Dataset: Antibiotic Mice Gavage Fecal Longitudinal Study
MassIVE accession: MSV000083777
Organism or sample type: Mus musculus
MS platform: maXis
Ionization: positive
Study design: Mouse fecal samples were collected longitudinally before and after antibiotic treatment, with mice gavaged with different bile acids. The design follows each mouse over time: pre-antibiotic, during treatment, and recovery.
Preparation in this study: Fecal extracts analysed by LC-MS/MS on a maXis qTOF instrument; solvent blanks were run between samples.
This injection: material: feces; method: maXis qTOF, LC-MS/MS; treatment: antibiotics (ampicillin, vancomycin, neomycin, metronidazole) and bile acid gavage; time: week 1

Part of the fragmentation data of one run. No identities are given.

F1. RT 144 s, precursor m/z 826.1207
m/z (Th)  Abund
188.0715  999
622.0296  947
168.0645  260
623.0344  247
205.0978  239
146.0605  150
204.0908  137
274.0872  82
189.0726  70
366.1315  67

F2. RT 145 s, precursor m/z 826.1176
m/z (Th)  Abund
622.0305  999
188.0714  643
205.0956  342
623.0295  190
204.0856  149
366.1421  95
146.0582  75
186.0748  72
168.0677  67
188.0399  53

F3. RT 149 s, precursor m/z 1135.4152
m/z (Th)  Abund
292.1023  999
274.0910  851
366.1377  743
657.2315  721
204.0843  394
658.2429  219
275.0984  170
528.1993  150
454.1564  148
367.1350  134

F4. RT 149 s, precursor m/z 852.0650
m/z (Th)  Abund
274.0906  999
366.1394  943
292.1013  591
204.0860  482
367.1500  177
528.1884  167
275.0952  152
186.0772  149
657.2247  145
168.0643  137

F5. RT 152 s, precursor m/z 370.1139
m/z (Th)  Abund
162.0551  999
252.0730  198
188.0560  145
144.0431  92
146.0594  83
204.0667  76
97.0300  74
253.0745  61
189.0765  53
210.0704  52

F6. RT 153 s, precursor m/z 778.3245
m/z (Th)  Abund
204.0857  999
163.0607  472
173.0922  406
704.3466  339
366.1397  262
168.0675  211
205.0892  155
532.2570  134
145.0469  128
274.1375  114

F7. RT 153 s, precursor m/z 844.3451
m/z (Th)  Abund
204.0865  999
704.3392  446
163.0608  405
366.1421  343
173.0900  214
325.1122  157
705.3518  121
367.1381  110
690.2418  89
431.2084  89

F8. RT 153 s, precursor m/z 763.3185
m/z (Th)  Abund
204.0871  999
704.3508  476
163.0613  454
173.0899  431
366.1396  217
532.2652  202
274.1364  190
705.3621  181
186.0759  177
205.0896  89

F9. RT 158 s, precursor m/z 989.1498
m/z (Th)  Abund
324.1392  999
325.1393  353
368.1244  348
307.1070  345
209.0907  150
325.1056  136
204.0874  120
163.0606  115
326.1362  99
366.1414  96

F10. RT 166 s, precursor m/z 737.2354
m/z (Th)  Abund
324.1379  999
307.1106  364
368.1250  236
175.0901  152
174.0602  129
127.0383  119
325.1440  111
370.1354  108
106.0685  105
279.1151  102

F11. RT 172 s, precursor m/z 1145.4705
m/z (Th)  Abund
497.2572  999
498.2651  346
204.0849  225
821.3832  217
821.3557  209
366.1469  198
659.3163  195
822.3736  144
233.1464  140
983.4653  118

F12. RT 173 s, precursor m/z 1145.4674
m/z (Th)  Abund
497.2603  999
498.2642  338
233.1502  329
204.0836  224
1145.4651  176
821.3702  142
659.3138  130
660.3097  116
822.3669  110
461.2368  96

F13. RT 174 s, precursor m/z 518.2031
m/z (Th)  Abund
280.1097  999
311.1275  948
213.1236  542
296.1038  506
209.0908  386
310.1760  325
181.0972  249
297.1093  233
312.1320  198
177.0536  143

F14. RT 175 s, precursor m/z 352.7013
m/z (Th)  Abund
220.1190  999
136.0634  659
159.1136  309
146.0581  278
202.1095  187
276.1625  122
175.1188  117
163.0411  116
112.0885  89
208.0469  89

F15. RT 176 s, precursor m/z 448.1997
m/z (Th)  Abund
259.1182  999
251.1377  307
192.1007  246
260.1265  239
284.1119  219
302.1172  190
268.0818  174
148.1127  164
162.0557  145
148.0752  141

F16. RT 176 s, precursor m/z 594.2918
m/z (Th)  Abund
265.1301  999
221.1041  421
378.2156  321
178.0593  262
193.1132  253
222.0889  225
237.1327  191
173.0926  167
238.1384  138
266.1415  137

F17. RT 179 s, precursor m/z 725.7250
m/z (Th)  Abund
144.1026  999
100.0743  212
100.1146  156
145.1053  151
118.0850  129
127.0385  99
101.0758  84
339.1086  73
177.0585  72
127.0763  68

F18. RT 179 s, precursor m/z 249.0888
m/z (Th)  Abund
106.0659  999
132.0782  520
114.0403  280
157.0771  251
164.0707  249
146.0610  243
130.0669  196
118.0669  158
109.0775  143
84.0458  138

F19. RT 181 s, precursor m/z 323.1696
m/z (Th)  Abund
193.0493  999
177.0508  820
145.0286  428
146.0601  232
136.0730  222
156.0755  203
194.0545  203
178.0606  200
161.0193  195
189.0702  178

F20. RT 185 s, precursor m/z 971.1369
m/z (Th)  Abund
622.0295  999
350.1160  820
106.0658  217
174.0539  169
351.1188  159
192.0470  127
160.0431  120
623.0320  117
333.0875  50
352.1124  38

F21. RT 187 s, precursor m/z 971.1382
m/z (Th)  Abund
622.0295  999
350.1165  658
106.0656  267
351.1176  181
160.0420  160
192.0491  138
623.0310  128
174.0555  117
333.0977  61
352.1254  56

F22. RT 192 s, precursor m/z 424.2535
m/z (Th)  Abund
123.0564  999
146.0550  121
124.0601  112
208.1421  111
116.0721  79
145.0803  77
95.0583  75
81.0456  75
203.0780  74
264.1263  71

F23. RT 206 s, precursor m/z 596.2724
m/z (Th)  Abund
156.0768  999
177.0542  870
265.1529  270
145.0291  189
110.0719  169
178.0602  163
409.0882  156
421.0904  153
441.1997  109
439.1069  107

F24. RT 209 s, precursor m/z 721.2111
m/z (Th)  Abund
190.0496  999
162.0558  832
208.0579  650
316.0767  212
334.0907  181
493.2834  160
109.0288  127
352.1018  120
151.0388  113
478.1374  110

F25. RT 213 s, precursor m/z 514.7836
m/z (Th)  Abund
259.1644  999
287.1578  758
171.1139  425
217.1341  305
147.0458  296
146.0823  227
512.2778  216
284.1970  214
288.1590  201
213.1211  174

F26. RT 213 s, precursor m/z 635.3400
m/z (Th)  Abund
227.1389  999
263.1382  779
199.1435  404
295.1633  305
120.0816  231
323.1596  217
215.1384  209
116.0707  208
293.1466  179
331.1895  161

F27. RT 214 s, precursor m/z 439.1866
m/z (Th)  Abund
323.0909  999
201.0558  652
184.0745  583
291.0632  423
256.0575  308
296.1017  192
265.0872  189
297.1132  185
324.0939  156
220.1434  155

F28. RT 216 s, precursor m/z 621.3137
m/z (Th)  Abund
540.0043  999
477.9902  385
558.0186  230
263.1391  218
475.9999  205
295.1610  191
455.9872  147
351.9617  136
177.0537  129
116.0708  119

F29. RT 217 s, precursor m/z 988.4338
m/z (Th)  Abund
639.3243  999
621.3133  847
585.2894  449
263.1385  403
640.3289  346
622.3136  309
555.2803  283
470.2261  179
377.1908  170
586.2943  150

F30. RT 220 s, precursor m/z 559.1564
m/z (Th)  Abund
162.0549  999
190.0499  248
163.0584  137
208.0570  124
191.0531  57
269.1440  46
146.0596  45
177.0529  44
221.1241  37
116.0697  34

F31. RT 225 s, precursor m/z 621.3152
m/z (Th)  Abund
540.0051  999
558.0189  400
477.9913  396
263.1367  356
475.9912  328
541.0079  201
177.0539  191
415.9726  172
393.9733  170
455.9876  163

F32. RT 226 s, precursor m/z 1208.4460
m/z (Th)  Abund
438.2394  999
439.2420  374
477.2760  114
292.2016  100
263.1403  92
639.3102  87
440.2169  56
362.2095  53
491.2148  51
440.2574  49

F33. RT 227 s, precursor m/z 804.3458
m/z (Th)  Abund
804.3433  999
438.2345  218
263.1388  216
786.3363  177
177.0519  144
714.3031  138
292.2014  105
468.2464  97
391.0650  96
207.0616  93

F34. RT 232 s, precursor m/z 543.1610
m/z (Th)  Abund
146.0602  999
174.0551  258
192.0678  182
162.0551  122
147.0435  84
147.0649  60
175.0572  58
109.0280  54
177.0511  51
155.1210  50

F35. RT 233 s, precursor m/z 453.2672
m/z (Th)  Abund
184.0730  999
116.0712  337
306.2177  247
147.0509  209
120.0797  178
289.1915  170
229.1544  132
197.1254  117
155.0715  117
177.0514  108

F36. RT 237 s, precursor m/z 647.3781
m/z (Th)  Abund
273.1605  999
245.1658  504
274.1627  260
229.1533  250
162.0559  198
386.2423  191
190.0495  186
247.1272  175
263.1386  168
116.0710  141

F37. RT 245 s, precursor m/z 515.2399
m/z (Th)  Abund
177.0553  999
145.0271  343
271.0569  301
178.0566  111
321.1759  110
304.1493  68
204.1037  58
339.1882  57
147.0459  52
162.0559  51

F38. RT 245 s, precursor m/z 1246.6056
m/z (Th)  Abund
651.3630  999
652.3639  280
633.3434  190
204.0915  96
567.3114  91
208.0565  78
352.1044  78
597.3292  78
462.2617  58
653.3776  56

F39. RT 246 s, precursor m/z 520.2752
m/z (Th)  Abund
271.0592  999
177.0593  147
272.0609  113
162.0539  96
240.1362  59
145.0280  54
120.0764  53
146.0624  51
116.0722  46
147.0446  38

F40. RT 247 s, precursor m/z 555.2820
m/z (Th)  Abund
136.0392  999
265.1546  175
146.0596  135
221.1240  108
108.0456  83
293.1530  73
135.1164  67
266.1581  59
174.0575  58
295.1711  55

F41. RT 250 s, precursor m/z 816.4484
m/z (Th)  Abund
229.1553  999
425.2736  347
426.2750  288
489.2301  281
293.1160  263
177.0516  256
392.1816  234
331.0768  233
462.2716  214
588.3037  207

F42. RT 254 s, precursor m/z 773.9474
m/z (Th)  Abund
480.2773  999
481.2819  347
462.2658  265
498.2903  201
482.2805  89
463.2762  79
126.0228  76
516.3038  59
499.2897  56
337.2542  43

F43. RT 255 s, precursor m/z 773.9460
m/z (Th)  Abund
480.2784  999
481.2773  271
462.2654  203
498.2921  180
482.2805  111
516.3011  77
463.2593  72
126.0212  67
208.0639  55
337.2525  53

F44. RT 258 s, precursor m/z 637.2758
m/z (Th)  Abund
177.0534  999
145.0285  283
178.0573  206
263.1348  164
201.0503  95
179.0703  88
116.0687  81
146.0576  67
120.0818  66
277.1647  61

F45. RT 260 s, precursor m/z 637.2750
m/z (Th)  Abund
177.0541  999
462.2634  187
263.1382  152
464.2747  95
146.0636  91
162.0546  84
178.0565  79
187.0722  75
257.1459  68
218.1224  67

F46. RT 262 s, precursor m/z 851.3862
m/z (Th)  Abund
177.0549  999
265.1545  736
441.2021  501
411.1948  498
235.1445  330
412.1937  114
291.1398  106
442.2029  94
178.0603  75
441.1572  72

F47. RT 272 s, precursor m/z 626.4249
m/z (Th)  Abund
623.0359  999
624.0352  393
626.4215  204
216.1355  198
541.0157  146
298.2112  128
513.3353  118
227.1749  98
191.0681  82
199.1832  81

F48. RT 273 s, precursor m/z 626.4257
m/z (Th)  Abund
623.0298  999
624.0349  378
626.4250  136
622.0261  125
541.0113  97
177.0594  74
193.0905  71
484.2474  70
542.0126  70
478.0007  63

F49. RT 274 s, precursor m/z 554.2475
m/z (Th)  Abund
554.2500  999
536.2304  128
116.0711  107
287.1334  92
159.0881  79
184.0660  76
295.1830  71
126.0267  68
120.0783  67
551.3177  67

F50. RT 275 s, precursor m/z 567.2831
m/z (Th)  Abund
261.1227  999
259.1038  221
310.1921  159
197.1060  157
262.1248  87
177.1262  78
338.1854  75
120.0803  72
184.0728  59
516.1852  51

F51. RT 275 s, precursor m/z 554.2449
m/z (Th)  Abund
554.2439  999
298.1966  289
295.1807  234
536.2448  112
551.3367  85
264.2066  80
189.1256  72
196.1337  71
227.0859  70
126.0255  69

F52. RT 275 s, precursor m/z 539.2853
m/z (Th)  Abund
148.0044  999
484.2563  286
502.2537  253
413.2712  246
395.2587  169
503.2592  134
377.2429  124
319.2371  111
177.0578  104
413.2335  101

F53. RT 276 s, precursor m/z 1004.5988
m/z (Th)  Abund
489.3070  999
374.2430  617
261.1581  283
229.1528  263
490.3134  218
207.0626  174
375.2557  135
480.2759  109
462.2699  100
208.0593  93

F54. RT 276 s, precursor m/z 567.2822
m/z (Th)  Abund
261.1215  999
197.1053  156
192.0654  144
259.1047  116
262.1320  93
200.1051  85
189.1218  78
277.1552  75
565.3809  68
120.0782  66

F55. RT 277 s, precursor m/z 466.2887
m/z (Th)  Abund
466.2939  999
177.0909  337
136.0640  199
110.0731  188
157.1329  177
137.0605  171
177.0550  152
287.0956  143
275.1679  143
420.2928  138

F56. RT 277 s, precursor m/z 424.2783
m/z (Th)  Abund
213.1230  999
147.0443  273
116.0716  261
177.0537  246
117.0359  213
191.0718  155
214.1270  137
145.0284  130
166.0948  88
119.0549  86

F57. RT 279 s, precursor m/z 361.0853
m/z (Th)  Abund
228.0463  999
229.0506  165
182.0592  130
194.0631  63
230.0486  33
202.0430  31
184.0709  31
167.0699  31
196.0718  25
160.0312  24

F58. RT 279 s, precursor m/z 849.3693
m/z (Th)  Abund
439.1854  999
177.0546  898
323.0909  415
615.2338  366
413.2750  320
411.1932  313
585.2263  296
147.0421  286
440.1898  253
616.2389  168

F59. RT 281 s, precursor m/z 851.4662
m/z (Th)  Abund
413.2778  999
439.1894  903
177.0552  782
282.1826  486
851.4678  464
411.1962  321
147.0432  310
585.2209  262
615.2339  260
721.3779  207

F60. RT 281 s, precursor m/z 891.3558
m/z (Th)  Abund
177.0555  999
291.1297  628
579.1852  278
415.1363  171
207.0654  162
181.0512  145
565.2099  113
439.2064  104
387.1537  100
178.0558  93
